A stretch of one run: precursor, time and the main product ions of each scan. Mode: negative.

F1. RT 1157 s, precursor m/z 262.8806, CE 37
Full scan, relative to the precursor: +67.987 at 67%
Peak m/z | I(rel)
:-: | :-:
126.9054 | 100
194.8933 | 15
126.1264 | 7
99.9296 | 7
127.0127 | 7
154.0630 | 6

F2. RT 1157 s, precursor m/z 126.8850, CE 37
Peak m/z | I(rel)
:-: | :-:
126.9054 | 100
127.0516 | 1

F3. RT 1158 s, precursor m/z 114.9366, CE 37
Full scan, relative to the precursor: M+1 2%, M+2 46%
Peak m/z | I(rel)
:-: | :-:
114.9368 | 100
71.3009 | 32
73.7505 | 5
81.3631 | 4

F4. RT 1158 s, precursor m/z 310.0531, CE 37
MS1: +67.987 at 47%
Peak m/z | I(rel)
:-: | :-:
102.0563 | 100
174.0777 | 88
126.9051 | 68
170.0438 | 44
112.9865 | 24
75.9280 | 19
285.8951 | 17
163.8641 | 17
55.0628 | 16

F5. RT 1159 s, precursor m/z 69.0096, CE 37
Peak m/z | I(rel)
:-: | :-:
69.0097 | 100
54.6728 | 50
50.6317 | 44

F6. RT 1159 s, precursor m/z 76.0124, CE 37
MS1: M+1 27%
Peak m/z | I(rel)
:-: | :-:
76.0124 | 100
73.0952 | 13

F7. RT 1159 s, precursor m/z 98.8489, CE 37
Peak m/z | I(rel)
:-: | :-:
82.9543 | 100

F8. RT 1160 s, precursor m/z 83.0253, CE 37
Peak m/z | I(rel)
:-: | :-:
83.0253 | 100
72.4238 | 12
67.3660 | 6
59.8459 | 6

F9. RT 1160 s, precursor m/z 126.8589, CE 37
Peak m/z | I(rel)
:-: | :-:
126.9053 | 100
127.0516 | 1

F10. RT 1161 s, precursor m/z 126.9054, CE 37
Peak m/z | I(rel)
:-: | :-:
126.9053 | 100

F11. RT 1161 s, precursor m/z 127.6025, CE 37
Peak m/z | I(rel)
:-: | :-:
78.0075 | 100
59.0604 | 95
77.9421 | 95
55.0439 | 91
64.8864 | 89

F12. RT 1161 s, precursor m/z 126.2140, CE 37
Peak m/z | I(rel)
:-: | :-:
126.2150 | 100
116.9685 | 44
59.8527 | 38
105.5546 | 37
73.2590 | 36

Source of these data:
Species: Mus musculus
Mass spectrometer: Thermo Q Exactive Plus Orbitrap
Study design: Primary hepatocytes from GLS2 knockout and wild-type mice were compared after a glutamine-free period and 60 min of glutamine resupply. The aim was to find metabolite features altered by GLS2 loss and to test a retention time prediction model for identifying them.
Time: 60 min after glutamine
Treatment: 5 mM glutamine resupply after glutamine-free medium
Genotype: wild type
Material: primary hepatocytes
Sample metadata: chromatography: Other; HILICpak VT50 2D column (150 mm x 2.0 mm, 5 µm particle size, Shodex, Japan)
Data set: GLS2KO vs WT mouse hepatocytes
